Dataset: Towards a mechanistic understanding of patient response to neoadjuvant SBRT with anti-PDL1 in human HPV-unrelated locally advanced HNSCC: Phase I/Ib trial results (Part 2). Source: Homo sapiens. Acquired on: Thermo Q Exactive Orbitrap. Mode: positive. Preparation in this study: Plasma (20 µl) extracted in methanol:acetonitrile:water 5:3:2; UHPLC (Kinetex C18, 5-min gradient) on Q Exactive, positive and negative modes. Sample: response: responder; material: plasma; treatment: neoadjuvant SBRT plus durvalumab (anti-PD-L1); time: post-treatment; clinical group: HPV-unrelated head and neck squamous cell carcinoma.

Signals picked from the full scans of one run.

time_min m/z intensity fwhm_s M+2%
3.97 138.495 7.2e4 3 -
3.97 112.987 6.8e4 4 -
3.98 139.963 2.9e5 10 -
3.98 247.943 1.7e5 10 -
3.98 191.962 5.9e4 1 -
3.98 105.520 1.9e5 8 -
3.98 98.016 1.8e5 7 -
3.98 168.484 1.8e5 8 -
3.98 277.859 1.3e5 4 -
3.98 109.989 1.2e5 3 -
3.98 150.988 1.1e5 11 -
3.98 298.828 6.9e4 6 -
3.98 300.920 6.3e4 2 -
3.99 299.912 2.7e5 14 -
3.99 91.507 2.4e5 3 -
3.99 113.518 2.4e5 3 -
3.99 87.004 2.0e5 10 -
3.99 183.982 1.5e5 5 -
3.99 67.996 1.4e5 9 -
3.99 296.860 1.3e5 4 -
3.99 181.993 1.3e5 8 -
3.99 319.888 1.2e5 10 -
3.99 100.932 1.1e5 6 -
3.99 220.040 1.0e5 4 -
3.99 69.495 9.1e4 3 -
3.99 194.005 7.3e4 3 -
3.99 114.964 4.5e5 10 -
3.99 96.961 4.3e5 5 -
3.99 72.937 3.8e5 2 -
3.99 119.523 2.3e5 10 -
3.99 129.959 2.2e5 10 -
3.99 197.001 2.1e5 11 -
3.99 140.962 1.7e5 13 -
3.99 188.512 1.6e5 1 -
3.99 193.989 1.6e5 11 -
3.99 142.962 1.6e5 10 -
3.99 105.091 1.4e5 23 -
3.99 223.014 1.3e5 15 -
3.99 242.022 9.9e4 11 -
3.99 325.860 9.1e4 11 -
3.99 125.956 8.4e4 15 -
3.99 391.284 8.1e4 3 -
3.99 486.960 7.5e4 4 -
3.99 159.962 7.5e4 23 -
4.00 147.970 3.2e5 8 -
4.00 125.964 2.2e5 10 -
4.00 99.514 1.5e5 5 -
4.00 102.066 1.1e5 8 -
4.00 165.994 1.0e5 17 -
4.00 123.532 8.1e4 3 -
4.00 193.006 7.0e4 6 -
4.00 126.955 2.8e5 17 -
4.00 107.517 1.5e5 8 -
4.00 211.004 6.3e4 6 -
4.00 306.862 5.8e4 3 -
4.01 189.489 8.2e4 3 -
4.01 125.038 5.9e4 7 -
4.01 109.989 1.6e5 5 -
4.01 327.918 1.0e5 9 -
4.01 108.015 8.3e4 4 -
4.01 89.002 7.6e4 5 -
4.01 112.987 5.2e4 6 -
4.02 330.915 3.6e5 11 -
4.02 125.529 3.4e5 12 -
4.02 147.984 1.5e5 18 -
4.02 289.888 1.1e5 4 -
4.02 112.522 8.5e4 10 -
4.02 303.900 7.2e4 2 -
4.02 230.982 6.8e4 4 -
4.02 251.928 5.9e4 3 -
4.02 294.862 5.1e5 10 -
4.02 155.974 2.0e5 17 -
4.02 329.006 1.4e5 11 -
4.02 332.910 1.2e5 9 -
4.02 119.957 9.8e4 9 -
4.02 124.977 9.0e4 3 -
4.02 252.936 8.3e4 4 -
4.02 219.951 8.2e4 8 -
4.02 186.930 7.7e4 3 -
4.02 292.867 7.6e4 6 -
4.02 313.853 7.5e4 2 -
4.02 191.996 7.5e4 3 -
4.02 286.892 6.4e4 5 -
4.02 202.016 5.8e4 3 -
4.03 193.504 2.4e5 9 -
4.03 145.035 2.1e5 18 -
4.03 234.956 1.9e5 17 -
4.03 235.973 1.5e5 5 -
4.03 133.033 1.3e5 4 -
4.03 113.518 1.2e5 4 -
4.03 187.984 7.1e4 8 -
4.03 304.891 3.8e5 11 -
4.03 196.993 2.4e5 12 -
4.03 73.532 1.0e5 5 -
4.03 172.990 9.2e4 13 -
4.03 94.547 8.4e4 2 -
4.03 184.933 7.9e4 5 -
4.03 89.011 7.6e4 3 -
4.03 240.039 7.3e4 12 -
4.03 302.896 6.1e4 2 -
4.03 308.887 5.5e4 2 -
4.04 72.937 2.8e5 2 -
4.04 201.991 1.8e5 12 -
4.04 166.476 1.1e5 4 -
4.04 153.139 9.3e4 3 -
4.04 108.523 8.1e4 5 -
4.04 115.527 4.3e4 3 -
4.05 252.070 4.8e5 13 -
4.05 127.967 3.7e5 19 -
4.05 138.480 2.2e5 11 -
4.05 138.991 2.1e5 1 -
4.05 331.007 6.3e4 4 -
4.05 114.961 6.1e4 3 -
4.05 284.833 6.1e4 3 -
4.05 169.484 4.9e4 3 -
4.05 236.473 4.3e4 3 -
4.06 267.901 1.4e5 9 -
4.06 258.886 9.3e4 12 -
4.06 251.074 6.8e4 11 -
4.06 283.262 5.9e4 5 -
4.06 134.530 5.6e4 4 -
4.06 142.984 1.5e5 7 -
4.06 243.985 7.3e4 14 -
4.06 247.467 6.3e4 4 -
4.07 303.883 1.2e5 15 -
4.07 253.073 6.5e4 4 -
4.07 113.518 1.3e5 6 -
4.07 184.485 7.2e4 8 -
4.08 129.951 1.1e5 11 -
4.08 142.967 1.0e5 14 -
4.08 187.960 8.7e4 15 -
4.08 141.951 7.6e4 6 -
4.08 350.117 5.3e4 7 -
4.08 224.076 3.5e5 13 -
4.08 112.956 1.1e5 13 -
4.08 124.977 5.3e4 5 -
4.08 70.991 4.8e4 4 -
4.09 96.961 3.0e5 8 -
4.09 181.996 8.4e4 13 -
4.09 88.503 4.8e4 3 -
4.09 176.996 4.8e4 2 -
4.09 173.953 4.2e4 2 -
4.09 250.075 7.1e4 10 -
4.09 138.980 5.2e4 4 -
4.09 101.012 4.9e4 1 -
4.10 84.057 3.6e5 2 -
4.10 184.961 1.3e5 13 -
4.10 191.993 1.1e5 17 -
4.10 164.001 7.8e4 14 -
4.10 191.978 7.1e4 14 -
4.10 117.934 6.7e4 13 -
4.10 73.532 4.7e4 6 -
4.10 168.016 4.6e4 3 -
4.10 162.002 2.0e5 17 -
4.10 217.954 1.9e5 8 -
4.10 138.991 1.8e5 3 -
4.10 306.891 1.2e5 16 -
4.10 144.043 1.0e5 13 -
4.10 112.988 7.4e4 7 -
4.10 241.998 6.8e4 8 -
4.10 208.028 5.7e4 9 -
4.10 285.868 5.4e4 15 -
4.10 252.936 5.3e4 4 -
4.10 209.028 4.5e4 4 -
4.10 347.012 4.4e4 3 -
4.10 191.962 4.4e4 4 -
4.11 135.084 4.4e4 5 -
4.12 188.997 1.9e5 17 -
4.12 204.024 1.7e5 7 -
4.12 189.997 1.6e5 17 -
4.12 163.998 1.3e5 14 -
4.12 191.956 1.3e5 5 -
4.12 230.982 1.1e5 4 -
4.12 181.032 8.9e4 3 -
4.12 280.931 8.5e4 4 -
4.12 142.123 7.3e4 7 -
4.12 104.030 4.1e4 4 -
4.12 125.071 4.0e4 2 -
4.12 224.128 3.7e4 3 -
4.13 210.024 4.8e5 14 -
4.13 189.959 4.0e5 17 -
4.13 197.992 3.9e5 13 -
4.13 156.966 2.8e5 17 -
4.13 169.997 2.4e5 15 -
4.13 185.115 2.2e5 11 -
4.13 276.896 1.9e5 14 -
4.13 161.003 1.8e5 17 -
4.13 214.003 1.8e5 19 -
4.13 295.896 1.6e5 12 -
4.13 164.995 1.5e5 12 -
4.13 189.980 1.4e5 14 -
4.13 217.998 1.3e5 11 -
4.13 69.045 1.3e5 15 -
4.13 307.889 1.2e5 7 -
4.13 297.861 1.0e5 13 -
4.13 228.986 9.5e4 13 -
4.13 277.965 9.2e4 6 -
4.13 164.006 7.6e4 6 -
4.13 91.507 7.1e4 6 -
4.13 202.973 6.7e4 5 -
4.13 184.933 6.7e4 5 -
4.13 251.928 6.4e4 9 -
4.13 302.896 5.9e4 4 -
4.13 278.897 5.8e4 20 -
4.13 315.929 5.4e4 3 -
4.13 313.853 5.4e4 4 -
4.13 85.066 5.1e4 3 -
4.13 301.141 5.1e4 3 -
4.13 207.985 5.0e4 3 -
4.13 231.993 4.8e4 2 -
4.13 631.803 4.8e4 2 -
4.13 236.938 1.1e5 16 -
4.13 149.966 9.1e4 11 -
4.14 203.994 5.8e4 26 -
4.15 113.518 5.8e4 2 -
4.15 205.045 1.6e5 15 -
4.15 180.034 6.9e4 11 -
4.15 247.468 6.6e4 3 -
4.15 224.039 4.7e4 2 -
4.15 183.982 4.1e4 3 -
4.15 101.011 3.4e4 2 -
4.16 138.991 1.1e5 5 -
4.16 113.518 7.0e4 5 -
4.16 91.009 6.3e4 9 -
4.16 130.050 4.7e4 4 -
4.17 125.038 6.2e4 10 -
4.17 206.988 3.5e4 4 -
4.18 347.012 3.3e4 5 -
4.18 94.065 3.2e4 3 -
4.19 200.991 1.7e5 6 -
4.19 354.011 4.2e4 3 -
4.19 183.029 4.0e4 4 -
4.19 172.992 2.8e4 3 -
4.19 84.057 2.3e5 4 -
4.19 120.025 1.9e5 1 -
4.19 183.985 1.2e5 2 -
4.19 204.967 9.1e4 23 -
4.19 121.971 8.3e4 15 -
4.19 293.854 6.2e4 11 -
4.19 209.003 6.0e4 16 -
4.19 322.949 5.1e4 16 -
4.19 168.016 4.8e4 7 -
4.19 313.853 4.0e4 2 -
4.20 118.065 4.7e4 1 -
4.20 152.071 3.7e4 5 -
4.20 88.503 4.0e4 4 -
4.21 237.954 6.8e4 20 -
4.21 240.987 5.9e4 20 -
4.21 152.036 4.5e4 7 -
4.21 212.021 4.1e4 2 -
4.21 224.128 4.1e4 7 -
4.21 166.980 3.7e4 4 -
4.21 329.006 3.5e4 5 -
4.21 113.060 3.3e4 2 -
4.22 212.011 3.5e4 2 -
4.22 133.101 2.8e4 2 -
4.24 81.053 3.3e4 6 -
4.24 183.101 3.1e4 2 -
4.25 73.532 2.9e4 4 -
4.25 202.029 2.6e4 3 -
4.25 91.507 4.3e4 3 -
4.26 94.065 3.2e4 1 -
4.27 201.972 3.4e4 2 -
4.28 128.071 2.7e4 3 -
4.28 631.803 4.7e4 21 -
4.28 124.978 3.3e4 12 -
4.29 153.033 3.1e4 4 -
4.31 128.118 6.6e4 20 -
4.31 101.012 3.4e4 4 -
4.31 135.101 2.8e4 2 -
4.32 112.519 2.0e5 3 -
4.32 212.003 3.8e4 19 -
4.32 157.948 2.8e4 3 -
4.33 236.956 5.7e4 22 -
4.33 91.028 2.9e4 3 -
4.33 137.096 2.8e4 3 -
4.33 157.122 2.5e4 3 -
4.33 250.941 3.2e4 2 -
4.34 347.012 3.8e4 16 -
4.34 241.998 3.0e4 4 -
4.34 94.065 2.8e4 6 -
4.34 210.009 2.6e4 2 -
4.34 123.044 2.5e4 2 -
4.34 163.075 2.3e4 3 -
4.36 354.012 3.0e4 20 -
4.36 194.117 2.7e4 2 -
4.36 83.085 2.6e4 5 -
4.38 101.010 3.9e4 11 -
4.38 324.882 3.4e4 4 -
4.38 90.008 3.0e4 6 -
4.38 145.985 2.5e4 2 -
4.39 116.082 2.1e4 5 -
4.39 157.994 6.9e4 13 -
4.39 101.012 4.2e4 12 -
4.39 183.029 2.4e4 5 -
4.39 165.994 2.4e4 4 -
4.39 181.122 2.3e4 3 -
4.40 110.522 3.0e5 1 -
4.41 153.033 2.6e4 3 -
4.41 118.065 2.1e4 1 -
4.41 181.033 3.0e4 3 -
4.41 70.013 3.0e4 10 -
4.41 123.117 2.6e4 3 -
4.41 157.122 2.2e4 1 -
4.42 151.075 2.7e4 2 -
4.43 155.070 2.2e4 3 -
4.44 159.006 2.9e4 7 -
4.44 94.546 2.4e4 4 -
4.45 247.943 3.0e4 6 -
4.45 179.991 2.4e4 5 -
4.46 109.022 2.2e5 6 -
4.46 107.019 2.7e4 5 -
4.46 88.004 2.6e4 4 -
4.46 235.169 2.3e4 4 -
4.46 250.941 2.3e4 3 -
4.46 324.883 3.0e4 16 -
4.46 285.909 2.1e4 4 -
4.47 69.994 3.0e4 3 -
4.47 237.020 2.5e4 3 -
4.49 137.096 3.1e4 9 -
4.49 116.082 2.9e4 2 -
4.49 94.065 2.6e4 4 -
4.49 185.154 2.5e4 28 -
4.49 153.033 2.5e4 14 -
4.49 99.092 2.3e4 6 -
4.49 112.075 2.4e4 3 -
4.49 91.028 2.3e4 2 -
4.50 187.931 2.5e4 5 -
4.50 126.055 2.2e4 7 -
4.51 250.941 2.5e4 6 -
4.51 111.080 2.2e4 3 -
4.51 114.066 3.3e4 37 -
4.51 153.936 3.2e4 5 -
4.51 127.087 2.8e4 25 -
4.51 225.987 2.7e4 3 -
4.51 190.050 2.1e4 4 -
4.51 158.081 1.9e4 4 -
4.51 241.216 1.9e4 4 -
4.52 132.066 2.4e4 2 -
4.52 164.006 2.4e4 6 -
4.52 97.040 2.2e4 4 -
4.52 135.101 2.1e4 4 -
4.54 148.933 3.0e4 27 -
4.54 124.978 2.4e4 4 -
4.55 252.174 1.9e4 4 -
4.56 105.520 3.2e4 10 -
4.56 227.200 2.6e4 14 -
4.56 115.039 2.1e4 3 -
4.56 211.131 1.7e4 2 -
4.57 195.138 2.3e4 7 -
4.57 184.026 2.1e4 2 -
4.57 117.934 2.5e4 9 -
4.57 136.022 2.3e4 13 -
4.57 129.054 2.3e4 3 -
4.57 144.102 2.2e4 3 -
4.59 70.492 2.1e4 5 -
4.59 99.014 1.2e5 2 -
4.59 110.522 1.2e5 2 -
4.59 209.153 1.9e4 4 -
4.60 109.022 1.0e5 5 -
4.60 107.019 2.7e4 3 -
4.61 159.006 3.1e4 11 -
4.61 151.075 3.0e4 28 -
4.61 110.009 2.9e4 11 -
4.61 217.959 2.8e4 27 -
4.61 201.991 2.8e4 6 -
4.61 166.981 2.7e4 13 -
4.61 129.091 2.4e4 2 -
4.61 101.096 2.4e4 5 -
4.61 113.107 2.3e4 4 -
4.61 173.030 2.1e4 3 -
4.61 132.035 4.2e4 13 -
4.61 88.004 2.2e4 8 -
4.62 145.960 2.2e4 6 -
4.62 110.522 1.1e5 2 -
4.62 101.011 3.4e4 9 -
4.64 99.014 1.1e5 2 -
4.64 124.978 2.7e4 7 -
4.64 173.081 2.6e4 14 -
4.64 354.011 2.2e4 6 -
4.66 97.065 2.8e4 26 -
4.66 111.080 2.7e4 12 -
4.66 250.941 2.0e4 4 -
4.66 109.022 7.7e4 6 -
4.66 107.019 2.8e4 19 -
4.66 163.940 2.5e4 15 -
4.66 323.885 2.2e4 8 -
4.66 241.216 2.2e4 3 -
4.66 170.985 2.1e4 2 -
4.66 150.014 1.8e4 3 -
4.66 137.133 1.7e4 6 -
4.67 99.014 1.1e5 7 -
4.67 157.994 3.4e4 3 -
4.67 129.054 2.7e4 4 -
4.67 269.283 2.6e4 5 -
4.67 144.961 2.4e4 10 -
4.67 84.960 2.3e4 15 -
4.67 125.961 2.1e4 13 -
4.67 159.945 1.9e4 3 -
4.68 197.001 2.9e4 5 -
